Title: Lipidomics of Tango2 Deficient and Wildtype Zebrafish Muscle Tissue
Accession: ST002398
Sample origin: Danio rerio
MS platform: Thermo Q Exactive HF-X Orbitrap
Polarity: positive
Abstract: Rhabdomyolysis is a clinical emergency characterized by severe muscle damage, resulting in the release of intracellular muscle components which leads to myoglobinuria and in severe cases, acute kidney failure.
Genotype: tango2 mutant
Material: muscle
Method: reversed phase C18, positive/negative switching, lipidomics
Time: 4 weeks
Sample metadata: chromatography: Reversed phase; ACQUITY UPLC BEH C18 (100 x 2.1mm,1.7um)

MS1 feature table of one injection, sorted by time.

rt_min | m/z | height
9.11 | 705.5573 | 2.5e6
9.13 | 810.5049 | 1.7e7
9.13 | 1576.0344 | 1.7e7
9.13 | 1580.0641 | 8.6e6
9.13 | 826.4802 | 3.8e6
9.13 | 755.4619 | 2.7e6
9.13 | 1460.0706 | 2.5e6
9.13 | 661.4836 | 2.4e6
9.13 | 679.5141 | 2.2e6
9.16 | 764.5221 | 2.2e7
9.16 | 1553.0421 | 3.2e6
9.16 | 700.4926 | 1.9e6
9.18 | 1624.1377 | 1.8e7
9.18 | 712.4925 | 1.3e7
9.18 | 571.4725 | 8.6e6
9.18 | 845.5321 | 5.4e6
9.18 | 772.5491 | 5.1e6
9.18 | 494.5660 | 5.0e6
9.18 | 882.5240 | 3.1e6
9.20 | 723.5337 | 1.4e7
9.20 | 1568.0714 | 1.2e7
9.20 | 1630.1463 | 1.1e7
9.20 | 896.5807 | 8.0e6
9.20 | 802.5761 | 6.3e6
9.20 | 743.4634 | 5.8e6
9.20 | 1350.3752 | 4.7e6
9.20 | 880.5134 | 3.6e6
9.20 | 339.2894 | 2.0e6
9.22 | 599.5043 | 2.3e7
9.22 | 437.8014 | 1.3e7
9.22 | 1604.1402 | 1.1e7
9.22 | 902.5809 | 5.7e6
9.22 | 691.5288 | 4.3e6
9.22 | 1580.1251 | 4.2e6
9.22 | 726.5062 | 4.0e6
9.22 | 1557.1076 | 3.3e6
9.22 | 1503.4078 | 3.1e6
9.24 | 1598.1200 | 4.2e7
9.24 | 1548.1040 | 4.2e7
9.24 | 1638.1489 | 2.2e7
9.24 | 1680.1612 | 1.7e7
9.24 | 786.5620 | 1.3e7
9.24 | 1582.0870 | 1.3e7
9.24 | 885.5481 | 7.9e6
9.24 | 1554.1113 | 3.1e6
9.26 | 1544.1081 | 4.6e7
9.26 | 697.5194 | 3.8e7
9.26 | 792.5838 | 3.0e7
9.26 | 1510.0876 | 2.5e7
9.26 | 1596.1417 | 1.8e7
9.26 | 716.5213 | 1.6e7
9.26 | 1618.0811 | 1.5e7
9.26 | 818.5109 | 1.5e7
9.26 | 1593.1296 | 9.5e6
9.26 | 1608.0950 | 9.3e6
9.26 | 1644.1042 | 8.6e6
9.26 | 1469.1127 | 8.1e6
9.26 | 691.5649 | 5.0e6
9.26 | 1617.1371 | 5.0e6
9.26 | 1493.1094 | 4.6e6
9.26 | 496.3404 | 4.3e6
9.26 | 860.5274 | 3.4e6
9.29 | 713.5594 | 2.9e7
9.29 | 1666.1505 | 1.9e7
9.29 | 1663.1530 | 1.5e7
9.29 | 1594.0882 | 1.0e7
9.29 | 1559.1038 | 7.0e6
9.29 | 1688.1665 | 5.1e6
9.29 | 677.5605 | 3.8e6
9.29 | 1572.5951 | 3.8e6
9.29 | 651.5353 | 3.1e6
9.29 | 524.3128 | 2.9e6
9.31 | 822.6006 | 2.7e7
9.31 | 1692.1606 | 1.1e7
9.31 | 844.5266 | 1.1e7
9.31 | 1472.0728 | 5.2e6
9.31 | 1628.1509 | 2.6e6
9.33 | 673.5200 | 4.8e7
9.33 | 752.5602 | 3.2e7
9.33 | 844.5872 | 2.3e7
9.33 | 218.8682 | 1.5e7
9.33 | 1498.0865 | 1.2e7
9.33 | 637.4820 | 4.2e6
9.35 | 1642.1507 | 1.5e7
9.35 | 1597.1148 | 1.3e7
9.35 | 1486.0855 | 1.1e7
9.35 | 1558.1035 | 8.4e6
9.35 | 1569.1408 | 7.6e6
9.35 | 1623.1200 | 4.9e6
9.37 | 776.5598 | 4.2e7
9.37 | 1606.1462 | 3.2e7
9.37 | 1632.1620 | 2.4e7
9.37 | 1448.0706 | 1.5e7
9.37 | 762.5597 | 9.8e6
9.37 | 609.4870 | 8.1e6
9.37 | 575.5040 | 6.5e6
9.37 | 789.5791 | 5.7e6
9.37 | 1508.0968 | 5.0e6
9.37 | 1798.4828 | 3.1e6
9.40 | 778.5364 | 4.8e7
9.40 | 1474.0852 | 3.1e7
9.40 | 750.5091 | 1.7e7
9.40 | 1477.1315 | 1.3e7
9.40 | 794.5077 | 1.1e7
9.40 | 1532.0980 | 7.9e6
9.40 | 746.5109 | 7.6e6
9.40 | 610.4900 | 6.4e6
9.40 | 1549.6021 | 5.0e6
9.40 | 1724.4676 | 4.4e6
9.40 | 638.5204 | 4.0e6
9.40 | 425.8019 | 3.4e6
9.40 | 502.3103 | 2.1e6
9.42 | 1524.1033 | 3.8e7
9.42 | 1534.0890 | 1.7e7
9.42 | 601.5184 | 1.4e7
9.42 | 1445.1062 | 8.4e6
9.42 | 637.5173 | 5.7e6
9.42 | 518.3250 | 4.8e6
9.42 | 719.4666 | 3.8e6
9.42 | 226.1202 | 3.4e6
9.44 | 1500.1020 | 4.6e7
9.44 | 689.5587 | 4.4e7
9.44 | 816.5909 | 2.5e7
9.44 | 1572.1410 | 1.1e7
9.44 | 1503.1408 | 1.0e7
9.44 | 1496.1049 | 8.1e6
9.44 | 1471.1216 | 6.7e6
9.44 | 635.5033 | 6.7e6
9.44 | 500.3137 | 3.5e6
9.46 | 1528.1322 | 1.6e7
9.46 | 776.5226 | 1.5e7
9.46 | 820.5266 | 1.5e7
9.46 | 788.5772 | 1.3e7
9.46 | 1523.1222 | 1.2e7
9.46 | 573.4878 | 8.5e6
9.46 | 745.4789 | 4.7e6
9.48 | 1546.0882 | 2.9e7
9.48 | 1520.0689 | 2.9e7
9.48 | 772.5826 | 1.8e7
9.48 | 1494.0529 | 1.2e7
9.48 | 702.5443 | 5.1e6
9.48 | 708.4950 | 3.3e6
9.50 | 766.5748 | 4.8e7
9.50 | 840.5535 | 4.3e7
9.50 | 1502.0202 | 1.8e7
9.50 | 699.5362 | 1.7e7
9.50 | 728.5599 | 1.2e7
9.50 | 716.5569 | 1.0e7
9.50 | 1528.0264 | 9.1e6
9.50 | 786.5052 | 6.9e6
9.50 | 1533.0770 | 4.9e6
9.50 | 1502.4073 | 3.2e6
9.50 | 754.5696 | 3.2e6
9.52 | 613.4826 | 4.4e7
9.52 | 630.5096 | 2.7e7
9.52 | 1682.1754 | 2.6e7
9.52 | 1656.1618 | 2.2e7
9.52 | 335.2580 | 2.0e7
9.52 | 1544.0674 | 1.5e7
9.52 | 595.4729 | 9.9e6
9.52 | 885.5505 | 9.6e6
9.52 | 922.5949 | 7.4e6
9.52 | 572.5245 | 5.1e6
9.52 | 722.5112 | 4.6e6
9.55 | 862.5954 | 4.6e7
9.55 | 848.6158 | 4.0e7
9.55 | 1570.0844 | 2.9e7
9.55 | 1694.1756 | 1.4e7
9.55 | 450.8096 | 1.3e7
9.55 | 842.6083 | 4.8e6
9.55 | 586.4379 | 4.4e6
9.55 | 651.5330 | 3.2e6
9.57 | 1732.1929 | 1.9e7
9.57 | 772.5307 | 1.8e7
9.57 | 888.6105 | 1.4e7
9.57 | 1669.1728 | 6.4e6
9.57 | 1647.1324 | 5.6e6
9.57 | 667.5297 | 5.1e6
9.61 | 719.5716 | 2.3e7
9.61 | 1634.1159 | 1.0e7
9.61 | 747.5630 | 8.2e6
9.61 | 201.7669 | 4.3e6
9.63 | 1581.1545 | 2.0e7
9.63 | 218.8651 | 1.8e7
9.63 | 1534.1237 | 1.2e7
9.63 | 1623.6245 | 6.4e6
9.63 | 550.3289 | 3.1e6
9.65 | 1572.1362 | 3.7e7
9.65 | 1592.1513 | 2.8e7
9.65 | 1571.1242 | 1.7e7
9.65 | 1660.1367 | 6.9e6
9.65 | 1648.1401 | 6.6e6
9.65 | 1636.6273 | 5.9e6
9.67 | 786.5644 | 3.7e7
9.67 | 1584.1418 | 2.7e7
9.67 | 714.5081 | 2.5e7
9.67 | 1560.1383 | 2.3e7
9.67 | 844.5270 | 2.2e7
9.67 | 1610.1583 | 1.8e7
9.67 | 1650.1387 | 8.6e6
9.67 | 1555.1430 | 7.3e6
9.67 | 769.4771 | 5.9e6
9.69 | 742.5744 | 4.0e7
9.69 | 882.6003 | 2.9e7
9.69 | 1690.1816 | 2.2e7
9.69 | 680.5248 | 2.1e7
9.69 | 934.6320 | 1.9e7
9.69 | 573.4887 | 1.9e7
9.69 | 870.5434 | 1.6e7
9.69 | 804.5521 | 1.6e7
9.69 | 1652.1651 | 1.4e7
9.69 | 1670.1765 | 1.2e7
9.69 | 613.5193 | 1.1e7
9.69 | 1523.1118 | 5.7e6
9.69 | 1496.0970 | 4.7e6
9.69 | 240.2323 | 3.9e6
9.69 | 585.4893 | 3.1e6
9.69 | 369.3518 | 3.0e6
9.71 | 804.5917 | 4.2e7
9.71 | 725.5519 | 2.1e7
9.71 | 831.5726 | 1.4e7
9.71 | 663.4994 | 1.4e7
9.71 | 880.5851 | 1.1e7
9.71 | 335.2583 | 1.1e7
9.71 | 776.5820 | 1.0e7
9.71 | 822.5280 | 5.2e6
9.71 | 752.5605 | 5.1e6
9.71 | 362.3266 | 4.8e6
9.71 | 779.5404 | 4.0e6
9.73 | 816.5534 | 2.2e7
9.73 | 910.6327 | 1.3e7
9.73 | 639.4992 | 1.2e7
9.73 | 722.5686 | 1.0e7
9.73 | 1633.1669 | 7.7e6
9.73 | 656.5259 | 6.9e6
9.73 | 1648.4483 | 5.7e6
9.73 | 1648.1795 | 5.5e6
9.73 | 685.6240 | 5.3e6
9.73 | 851.6006 | 5.3e6
9.73 | 875.5996 | 5.0e6
9.73 | 1428.3915 | 4.5e6
9.73 | 1424.3922 | 4.5e6
9.73 | 1575.4294 | 4.5e6
9.73 | 1498.4118 | 4.0e6
9.73 | 1354.3723 | 3.6e6
9.73 | 1276.3553 | 3.2e6
9.76 | 717.5437 | 2.4e7
9.76 | 727.5762 | 2.0e7
9.76 | 1536.1384 | 1.5e7
9.76 | 569.5417 | 1.5e7
9.76 | 1534.0842 | 1.3e7
9.76 | 691.5762 | 8.0e6
9.76 | 1485.1178 | 7.0e6
9.76 | 1510.1087 | 6.4e6
9.76 | 368.3892 | 6.3e6
9.76 | 602.5228 | 5.1e6
9.76 | 701.6187 | 4.1e6
9.76 | 368.4253 | 4.1e6
9.76 | 226.1355 | 3.7e6
9.76 | 429.3728 | 2.5e6
9.78 | 611.5041 | 2.6e7
9.78 | 753.5269 | 2.4e7
9.78 | 1501.1117 | 1.5e7
9.78 | 734.5134 | 1.3e7
9.78 | 1506.0710 | 1.0e7
9.78 | 385.2741 | 9.8e6
9.78 | 1596.1059 | 9.1e6
9.78 | 1532.0884 | 9.0e6
9.78 | 1450.0885 | 8.6e6
9.78 | 713.5145 | 8.2e6
9.78 | 755.5790 | 7.6e6
9.78 | 702.5448 | 5.9e6
9.78 | 1571.0897 | 5.9e6
9.78 | 1518.0434 | 5.4e6
9.78 | 1509.0864 | 5.3e6
9.78 | 1463.0898 | 4.8e6
9.78 | 1504.0350 | 4.7e6
9.78 | 668.6167 | 3.8e6
9.78 | 1797.4874 | 2.9e6
9.80 | 1412.0700 | 3.0e7
9.80 | 1476.1036 | 2.6e7
9.80 | 1472.1092 | 2.2e7
9.80 | 786.5052 | 1.8e7
9.80 | 812.5220 | 1.1e7
9.80 | 740.5604 | 9.0e6
9.80 | 693.5465 | 9.0e6
9.80 | 748.5876 | 8.7e6
9.80 | 438.8096 | 5.7e6
9.80 | 1649.4501 | 3.3e6
9.80 | 313.2738 | 3.2e6
9.80 | 589.5183 | 2.2e6
9.82 | 824.6175 | 2.9e7
9.82 | 1470.0551 | 1.7e7
9.82 | 1535.0867 | 9.5e6
9.82 | 1675.0794 | 5.3e6
9.82 | 1475.1149 | 4.3e6
9.82 | 1501.4114 | 3.8e6
9.82 | 430.3802 | 3.8e6
9.82 | 586.5418 | 2.9e6
9.84 | 1496.0709 | 3.5e7
9.84 | 1580.0675 | 3.4e7
9.84 | 690.5443 | 3.0e7
9.84 | 1575.1559 | 2.4e7
9.84 | 1498.1216 | 2.3e7
9.84 | 1658.1814 | 1.1e7
9.84 | 1684.1918 | 8.6e6
9.84 | 911.5653 | 7.8e6
9.84 | 354.2791 | 6.4e6
9.84 | 928.5925 | 5.9e6
9.84 | 282.2792 | 4.4e6
9.86 | 1502.1194 | 4.0e7
9.86 | 1546.0870 | 3.8e7
9.86 | 1522.0893 | 2.4e7
9.86 | 1598.1184 | 2.4e7
9.86 | 1584.0989 | 1.8e7
9.86 | 1587.1604 | 1.4e7
9.86 | 1608.1641 | 1.3e7
9.86 | 1409.1047 | 7.6e6
9.86 | 1533.1365 | 7.2e6
9.86 | 1696.1926 | 5.9e6
9.86 | 645.6293 | 3.8e6
9.88 | 1610.1221 | 1.8e7
9.88 | 984.2769 | 2.8e6
9.90 | 888.6119 | 3.8e7
9.90 | 861.6203 | 3.4e7
9.90 | 1654.1797 | 2.0e7
9.90 | 1558.1387 | 6.3e6
9.90 | 1469.1421 | 5.4e6
9.90 | 608.5134 | 4.2e6
9.90 | 1573.4325 | 3.8e6
9.90 | 841.5597 | 2.6e6
9.92 | 848.6150 | 4.1e7
9.92 | 804.5910 | 4.0e7
9.92 | 748.5280 | 3.7e7
9.92 | 1406.1449 | 3.5e7
9.92 | 1546.2312 | 1.8e7
9.92 | 1537.1564 | 1.7e7
9.92 | 1474.1258 | 1.6e7
9.92 | 1520.2195 | 1.4e7
9.92 | 685.5653 | 1.4e7
9.92 | 1558.2332 | 1.2e7
9.92 | 698.5561 | 1.2e7
9.92 | 1473.1327 | 1.1e7
9.92 | 1509.1346 | 9.0e6
9.92 | 1448.1173 | 8.2e6
9.92 | 1624.1479 | 6.4e6
9.92 | 364.2613 | 4.0e6
9.92 | 846.5439 | 3.9e6
9.94 | 752.5234 | 4.5e7
9.94 | 842.5687 | 3.4e7
9.94 | 611.5040 | 2.5e7
9.94 | 675.5357 | 2.5e7
9.94 | 1441.2169 | 2.3e7
9.94 | 1470.1998 | 2.2e7
9.94 | 737.6414 | 2.2e7
9.94 | 826.5518 | 1.6e7
9.94 | 864.6102 | 1.6e7
9.94 | 1634.1800 | 1.5e7
9.94 | 1660.1931 | 1.3e7
9.94 | 728.5240 | 1.2e7
9.94 | 1672.1937 | 1.0e7
9.94 | 701.5513 | 9.6e6
9.94 | 581.4942 | 8.5e6
9.94 | 587.5046 | 7.2e6
9.94 | 720.6348 | 5.9e6
9.94 | 359.2582 | 5.8e6
9.94 | 1622.1724 | 5.6e6
9.94 | 226.1203 | 4.8e6
9.94 | 709.5829 | 4.7e6
9.94 | 250.0534 | 3.4e6
9.94 | 685.6249 | 2.8e6
9.96 | 983.8761 | 4.6e7
9.96 | 1584.1613 | 3.1e7
9.96 | 754.5753 | 2.2e7
9.96 | 1500.1284 | 1.9e7
9.96 | 963.9065 | 1.4e7
9.96 | 1488.1638 | 1.3e7
9.96 | 426.8095 | 1.0e7
9.96 | 874.5959 | 8.6e6
9.96 | 1480.0761 | 5.3e6
9.96 | 1506.0876 | 5.3e6
9.96 | 384.3264 | 4.8e6
9.96 | 656.5271 | 4.2e6
9.99 | 1548.1388 | 4.7e7
9.99 | 1496.2143 | 4.3e7
9.99 | 1636.1912 | 2.6e7
9.99 | 816.5925 | 1.0e7
9.99 | 665.5988 | 8.8e6
9.99 | 965.8657 | 6.7e6
9.99 | 1650.4469 | 2.9e6
10.01 | 218.8618 | 1.5e7
10.01 | 796.5246 | 1.1e7
10.01 | 764.5789 | 9.8e6
10.01 | 1639.1952 | 5.2e6
10.01 | 1572.4333 | 3.1e6
10.01 | 478.3300 | 2.5e6
10.03 | 522.5976 | 1.2e7
10.03 | 606.5090 | 3.7e6
10.03 | 693.5453 | 3.3e6
10.05 | 910.6323 | 1.7e7
